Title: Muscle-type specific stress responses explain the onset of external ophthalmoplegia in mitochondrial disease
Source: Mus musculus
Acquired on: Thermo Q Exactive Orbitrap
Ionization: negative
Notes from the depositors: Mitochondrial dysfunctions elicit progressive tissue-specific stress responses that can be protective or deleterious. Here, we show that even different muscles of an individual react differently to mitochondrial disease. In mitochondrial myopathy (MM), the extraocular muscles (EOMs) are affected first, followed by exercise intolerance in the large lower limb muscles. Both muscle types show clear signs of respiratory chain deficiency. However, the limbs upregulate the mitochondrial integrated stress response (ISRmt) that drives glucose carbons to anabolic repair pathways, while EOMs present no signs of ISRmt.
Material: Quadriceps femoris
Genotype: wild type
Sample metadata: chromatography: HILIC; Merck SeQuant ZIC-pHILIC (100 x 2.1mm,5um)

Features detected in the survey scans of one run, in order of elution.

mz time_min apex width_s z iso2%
440.861 4.82 2.4e5 15 - -
56.996 4.84 4.1e6 72 - -
166.018 4.88 6.9e5 28 - -
59.014 4.90 2.7e6 28 - -
84.009 4.90 1.0e6 86 - -
60.981 4.94 3.6e6 5 - -
134.047 4.94 8.7e5 14 - -
61.044 4.94 7.5e5 18 - -
103.041 4.95 2.0e6 35 - -
163.061 4.95 2.6e5 30 - -
61.005 4.97 8.0e6 8 - -
75.009 4.99 2.8e5 11 - -
112.052 5.01 3.4e6 6 - -
60.968 5.01 4.2e5 54 - -
85.030 5.01 3.5e5 44 - -
61.006 5.05 8.7e6 5 - -
60.980 5.05 3.1e6 8 - -
89.002 5.07 1.9e6 10 - -
80.965 5.07 4.1e5 24 - -
135.971 5.09 2.3e5 14 - -
61.006 5.11 8.4e6 9 - -
90.031 5.11 3.1e5 12 - -
89.014 5.15 4.0e5 7 - -
62.013 5.17 3.5e5 9 - -
100.002 5.17 3.4e5 17 - -
89.021 5.19 2.5e6 26 - -
168.067 5.19 4.3e5 17 - -
60.980 5.23 7.7e6 23 - -
289.141 5.23 1.7e6 16 1 -
196.029 5.23 1.3e6 30 - -
130.087 5.23 3.1e5 8 - -
60.988 5.28 1.6e6 7 - -
85.030 5.28 3.6e5 7 - -
160.062 5.32 1.7e6 35 - -
356.904 5.36 3.3e5 12 - -
61.006 5.38 7.4e6 16 - -
227.202 5.38 4.1e5 9 - -
181.051 5.40 2.3e6 28 1 -
60.010 5.40 6.9e5 9 - -
204.064 5.40 5.4e5 22 - -
147.045 5.40 4.6e5 8 - -
248.054 5.40 3.9e5 14 - -
60.980 5.42 7.8e6 15 - -
143.108 5.46 3.3e5 10 - -
164.075 5.48 1.6e6 5 - -
187.048 5.50 4.3e5 20 - -
187.038 5.50 3.6e5 8 - -
135.066 5.52 3.8e6 6 - -
237.125 5.52 3.7e5 29 - -
89.002 5.58 7.6e6 5 - -
333.094 5.58 6.9e5 19 - -
243.062 5.59 4.5e6 14 1 -
265.044 5.59 2.5e6 15 - -
305.037 5.59 1.3e6 16 - -
111.020 5.61 5.8e6 14 - -
327.045 5.61 8.2e5 15 - -
89.008 5.61 6.1e5 41 - -
178.018 5.61 5.9e5 22 - -
306.058 5.61 4.6e5 6 - -
135.066 5.63 8.7e6 11 - -
61.006 5.63 6.9e6 19 - -
89.015 5.63 2.1e6 9 - -
60.998 5.63 1.2e6 12 - -
189.058 5.63 1.2e6 14 - -
371.009 5.63 4.9e5 14 - -
89.003 5.67 8.1e6 8 - -
89.048 5.67 7.7e6 6 - -
71.014 5.67 2.4e6 42 - -
72.993 5.67 6.2e5 20 - -
221.012 5.67 4.1e5 15 - -
225.098 5.69 9.5e5 14 - -
60.980 5.71 5.2e6 7 - -
75.009 5.71 3.5e5 22 - -
59.985 5.73 3.7e5 9 - -
89.048 5.79 7.6e6 6 - -
92.032 5.81 5.9e5 33 - -
89.003 5.83 7.5e6 8 - -
129.017 5.83 2.2e6 44 - -
334.896 5.83 4.4e5 14 - -
61.006 5.85 6.1e6 17 - -
101.025 5.85 7.7e5 54 - -
240.099 5.85 4.1e5 7 - -
89.016 5.94 1.8e6 13 - -
136.035 5.96 1.4e6 8 - -
89.032 5.98 2.2e6 10 - -
302.970 5.98 6.7e5 14 - -
89.137 5.98 5.7e5 42 - -
337.016 6.00 6.3e5 12 - -
129.056 6.00 5.2e5 16 - -
197.006 6.02 2.7e6 20 - -
315.034 6.02 1.2e6 12 - -
225.063 6.02 3.9e5 10 - -
188.045 6.04 1.3e6 21 - -
201.038 6.06 1.4e6 33 - -
219.014 6.06 1.2e6 14 - -
293.052 6.06 1.1e6 13 - -
173.007 6.06 6.6e5 49 - -
236.998 6.06 5.5e5 14 - -
262.977 6.08 1.0e6 19 - -
87.009 6.10 3.1e6 48 - -
60.989 6.10 1.8e6 16 - -
158.017 6.10 7.0e5 19 - -
179.056 6.12 6.2e6 26 - -
89.029 6.12 6.1e6 17 - -
186.046 6.12 4.3e6 55 - -
61.988 6.12 3.1e6 6 - -
221.012 6.12 1.4e6 3 - -
193.072 6.12 1.3e6 16 - -
89.030 6.14 4.0e6 10 - -
59.025 6.14 3.6e6 5 - -
103.041 6.16 4.0e6 7 - -
153.555 6.16 7.0e5 7 - -
73.030 6.16 5.5e5 6 - -
62.997 6.18 7.2e6 35 - -
89.048 6.18 6.4e6 7 - -
129.031 6.18 5.7e5 7 - -
146.966 6.20 1.6e6 7 - -
119.035 6.22 2.1e6 10 - -
63.992 6.22 7.0e5 7 - -
90.031 6.22 4.0e5 6 - -
289.140 6.22 3.8e5 13 - -
206.950 6.25 3.7e5 14 - -
115.040 6.25 3.3e5 12 - -
143.108 6.27 3.3e5 24 - -
152.002 6.31 1.0e6 12 - -
237.124 6.33 4.6e5 24 - -
135.066 6.33 2.6e5 20 - -
135.971 6.35 3.6e5 12 - -
59.014 6.37 4.6e6 8 - -
126.905 6.37 4.4e5 9 - -
147.066 6.39 7.3e5 10 - -
348.092 6.41 1.1e6 21 - -
190.010 6.41 4.4e5 12 - -
185.093 6.41 2.9e5 12 - -
160.098 6.43 1.1e6 19 - -
379.071 6.43 4.4e5 24 - -
80.965 6.43 4.3e5 72 - -
212.018 6.43 2.5e5 6 - -
150.017 6.45 1.0e6 13 - -
467.224 6.45 2.8e5 14 - -
357.089 6.47 3.2e6 15 1 -
264.109 6.47 1.2e6 16 - -
286.091 6.47 3.9e5 23 - -
103.041 6.49 3.7e6 7 - -
189.088 6.49 5.3e5 16 - -
308.073 6.49 3.3e5 20 - -
202.109 6.51 1.2e6 16 - -
142.996 6.51 4.6e5 20 - -
217.083 6.51 2.9e5 12 - -
60.980 6.53 8.6e6 15 - -
158.119 6.53 1.0e6 17 - -
204.088 6.53 7.3e5 16 - -
182.049 6.53 4.8e5 9 - -
61.006 6.55 8.2e6 8 - -
178.041 6.56 1.8e6 15 - -
195.044 6.56 5.0e5 19 - -
86.025 6.56 2.1e5 10 - -
99.007 6.56 1.8e5 10 - -
101.061 6.58 3.9e5 30 - -
145.984 6.58 2.9e5 22 - -
89.030 6.58 2.6e5 9 - -
89.002 6.60 5.1e5 38 - -
163.061 6.64 1.1e6 28 - -
201.113 6.64 7.1e5 15 - -
100.053 6.64 5.2e5 15 - -
60.981 6.66 7.7e6 6 - -
61.006 6.66 6.9e6 5 - -
60.998 6.70 2.0e6 8 - -
204.913 6.70 7.2e5 24 - -
85.030 6.70 4.2e5 41 - -
61.006 6.72 8.7e6 6 - -
140.978 6.72 2.8e5 7 - -
100.986 6.74 5.5e6 39 - -
100.041 6.74 3.2e5 10 - -
126.020 6.74 2.4e5 13 - -
244.906 6.74 1.9e5 13 - -
143.046 6.76 1.1e6 12 - -
135.066 6.76 2.7e5 6 - -
297.157 6.78 8.2e5 16 - -
144.030 6.80 3.2e5 8 - -
187.072 6.80 2.7e5 7 - -
61.006 6.82 8.5e6 6 - -
60.980 6.82 5.6e6 5 - -
60.999 6.82 1.2e6 5 - -
59.014 6.84 2.9e6 16 - -
89.047 6.84 4.9e5 52 - -
60.022 6.84 4.2e5 10 - -
200.942 6.84 2.7e5 17 - -
102.056 6.84 2.4e5 10 - -
146.046 6.85 8.5e6 6 1 -
74.025 6.85 2.9e5 19 - -
178.072 6.89 1.2e6 14 - -
116.072 6.91 9.4e5 20 - -
119.035 6.95 1.3e6 15 - -
91.040 6.95 9.4e5 22 - -
116.036 6.95 3.4e5 7 - -
233.078 6.95 3.1e5 10 - -
384.153 6.97 3.1e5 9 - -
148.044 6.99 5.2e6 5 - -
290.059 6.99 3.1e5 16 - -
268.070 7.03 8.2e5 15 - -
189.041 7.05 1.0e6 13 - -
60.980 7.07 7.6e6 5 - -
124.992 7.07 3.9e6 12 - -
59.014 7.07 2.8e6 9 - -
351.056 7.07 1.9e6 19 1 -
209.024 7.07 5.0e5 6 - -
345.022 7.07 4.8e5 17 - -
61.006 7.09 8.7e6 5 - -
289.056 7.09 2.9e6 19 - -
557.138 7.09 1.7e6 10 1 -
163.061 7.09 1.2e6 20 - -
367.030 7.09 4.9e5 19 - -
59.985 7.09 4.5e5 33 - -
101.061 7.09 3.1e5 71 - -
305.030 7.11 1.7e6 20 - -
803.239 7.11 3.6e5 7 - -
595.093 7.11 3.4e5 9 - -
535.154 7.13 4.3e6 13 1 -
329.048 7.13 9.4e5 21 - -
573.111 7.13 7.4e5 12 - -
307.066 7.13 5.7e5 19 - -
162.077 7.13 4.0e5 19 - -
579.119 7.13 3.2e5 10 - -
357.105 7.15 3.3e5 10 - -
91.668 7.15 1.8e5 8 - -
191.020 7.18 2.6e6 66 1 -
129.019 7.18 1.8e6 44 - -
157.013 7.18 5.6e5 22 - -
89.003 7.18 4.9e5 19 - -
349.019 7.18 4.0e5 15 - -
389.012 7.18 3.5e5 15 - -
131.035 7.18 2.4e5 16 - -
121.030 7.20 8.9e5 91 - -
101.025 7.26 2.2e5 10 - -
129.019 7.28 1.0e6 6 - -
185.022 7.28 1.7e5 9 - -
188.940 7.30 3.9e5 19 - -
75.009 7.32 2.4e6 10 - -
149.046 7.32 7.7e5 14 - -
204.913 7.38 1.1e6 14 - -
138.942 7.38 9.0e5 58 - -
115.040 7.38 2.2e5 15 - -
129.020 7.40 9.4e5 21 - -
155.046 7.40 3.8e5 13 - -
184.968 7.40 3.7e5 21 - -
226.084 7.40 3.3e5 7 - -
289.141 7.40 3.0e5 37 - -
91.668 7.42 1.9e5 10 - -
225.065 7.44 8.5e5 14 - -
203.083 7.48 7.5e6 14 1 -
137.036 7.48 1.9e6 12 - -
200.942 7.48 5.0e5 51 - -
180.034 7.48 2.6e5 10 - -
56.996 7.49 1.1e6 23 - -
281.031 7.49 2.8e5 10 - -
241.039 7.51 1.4e6 15 - -
136.041 7.51 6.7e5 12 - -
139.976 7.53 3.2e6 20 - -
59.014 7.53 3.0e6 35 - -
166.054 7.53 1.2e6 64 - -
169.098 7.53 2.2e5 16 - -
182.931 7.57 1.3e6 61 - -
60.930 7.57 4.4e5 33 - -
213.078 7.57 2.7e5 9 - -
199.038 7.59 3.1e6 12 - -
227.202 7.59 4.8e5 132 - -
124.002 7.61 3.3e5 8 - -
274.081 7.61 3.2e5 14 - -
263.017 7.65 2.5e5 8 - -
163.061 7.69 4.8e6 14 - -
116.960 7.69 4.7e6 21 - -
222.098 7.71 1.5e6 19 - -
60.022 7.71 4.1e5 30 - -
260.054 7.71 2.9e5 12 - -
139.976 7.73 5.2e6 12 - -
175.073 7.73 5.6e5 16 - -
171.067 7.73 4.6e5 19 - -
103.041 7.73 2.9e5 9 - -
61.005 7.75 5.0e6 5 - -
60.997 7.75 1.9e6 13 - -
60.989 7.75 1.3e6 5 - -
164.065 7.75 3.9e5 8 - -
320.844 7.77 4.1e5 9 - -
89.002 7.77 3.7e5 12 - -
95.986 7.79 3.5e6 20 - -
91.022 7.79 4.1e5 100 - -
243.082 7.79 3.6e5 13 - -
173.008 7.83 4.3e5 8 - -
96.970 7.83 4.1e5 36 - -
288.938 7.83 2.7e5 12 - -
146.082 7.83 2.6e5 8 - -
139.976 7.84 6.9e6 11 - -
280.034 7.84 5.9e5 9 - -
244.949 7.84 3.5e5 9 - -
114.056 7.84 2.4e5 11 - -
60.980 7.86 3.6e6 5 - -
242.078 7.86 3.0e6 13 - -
115.004 7.86 2.9e6 20 - -
71.014 7.86 8.3e5 23 - -
152.996 7.86 7.3e5 13 - -
188.982 7.88 1.4e6 11 - -
250.982 7.88 6.9e5 11 - -
110.036 7.88 3.3e5 9 - -
116.960 7.90 6.8e6 12 - -
102.056 7.92 4.0e5 34 - -
116.072 7.94 3.4e6 4 - -
60.990 7.94 3.0e6 6 - -
276.854 7.94 4.0e5 32 - -
216.099 7.94 2.8e5 9 - -
103.041 7.94 2.6e5 15 - -
139.976 7.96 7.0e6 6 - -
80.965 7.96 3.7e5 61 - -
89.047 7.98 4.1e5 36 - -
187.098 8.00 1.4e6 12 - -
93.046 8.00 4.6e5 8 - -
320.844 8.02 5.3e5 36 - -
95.986 8.04 5.0e6 16 - -
220.887 8.06 2.2e6 51 - -
212.075 8.06 2.2e6 42 - -
60.988 8.06 1.8e6 9 - -
283.264 8.06 1.1e6 12 - -
243.062 8.06 9.5e5 11 - -
256.236 8.06 8.3e5 29 - -
237.125 8.06 6.3e5 10 - -
157.123 8.06 5.7e5 30 - -
222.885 8.06 5.0e5 26 - -
143.108 8.06 3.9e5 89 - -
60.981 8.08 8.0e6 8 - -
182.049 8.08 5.4e5 10 - -
115.040 8.08 2.3e5 22 - -
222.098 8.10 8.1e5 9 - -
139.973 8.10 2.6e5 9 - -
62.013 8.12 4.7e5 125 - -
101.061 8.12 2.8e5 17 - -
105.020 8.14 1.9e6 12 - -
95.986 8.16 6.5e6 7 - -
179.056 8.16 3.2e5 14 - -
237.865 8.16 2.2e5 10 - -
233.078 8.20 8.7e5 12 - -
358.800 8.22 2.7e5 26 - -
143.046 8.23 6.1e5 11 - -
376.119 8.23 3.2e5 11 - -
168.007 8.25 2.6e5 8 - -
116.963 8.25 2.4e5 6 - -
154.915 8.27 2.5e6 23 - -
282.888 8.27 3.1e5 11 - -
160.953 8.29 3.7e5 27 - -
103.041 8.29 3.0e5 6 - -
59.014 8.33 3.2e6 14 - -
198.910 8.33 3.2e5 8 - -
61.044 8.35 7.8e5 19 - -
139.979 8.37 4.0e5 14 - -
168.078 8.41 4.2e5 13 - -
85.030 8.41 3.5e5 36 - -
218.914 8.41 2.1e5 8 - -
61.006 8.43 8.7e6 6 - -
238.865 8.43 3.9e5 49 - -
337.821 8.43 2.6e5 5 - -
89.047 8.45 4.0e5 67 - -
168.007 8.47 4.0e5 57 - -
60.981 8.49 8.5e6 7 - -
115.060 8.49 5.7e5 9 - -
351.925 8.49 4.1e5 8 - -
389.881 8.49 3.2e5 9 - -
214.012 8.49 3.0e5 8 - -
391.572 8.51 5.3e5 13 - -
101.025 8.51 2.3e5 7 - -
151.061 8.53 1.3e6 14 - -
451.881 8.53 3.5e5 9 - -
227.202 8.55 2.8e5 13 - -
135.030 8.56 1.4e6 17 - -
62.013 8.56 5.8e5 35 - -
188.981 8.58 4.8e5 51 - -
736.646 8.58 3.0e5 9 - -
60.011 8.60 6.6e5 9 - -
101.061 8.62 3.4e5 44 - -
78.919 8.64 4.7e5 8 - -
240.857 8.64 4.1e5 34 - -
89.003 8.64 3.4e5 26 - -
183.965 8.66 8.6e5 72 - -
80.917 8.66 5.2e5 13 - -
161.953 8.66 4.8e5 12 - -
162.954 8.66 3.6e5 15 - -
154.916 8.68 3.9e6 62 - -
162.948 8.68 1.4e6 69 - -
586.097 8.68 1.3e6 9 - -
117.963 8.68 3.5e5 26 - -
91.669 8.68 2.0e5 9 - -
336.818 8.70 6.6e6 59 - -
292.544 8.70 1.6e6 12 2 -
118.958 8.70 1.5e6 60 - -
119.002 8.70 1.2e6 69 - -
624.054 8.70 5.7e5 8 - -
476.728 8.70 4.2e5 40 - -
338.816 8.72 1.9e6 63 - -
134.047 8.72 3.9e5 9 - -
218.023 8.74 8.0e6 12 1 8
61.006 8.74 3.4e6 6 - -
273.989 8.74 2.4e6 12 - -
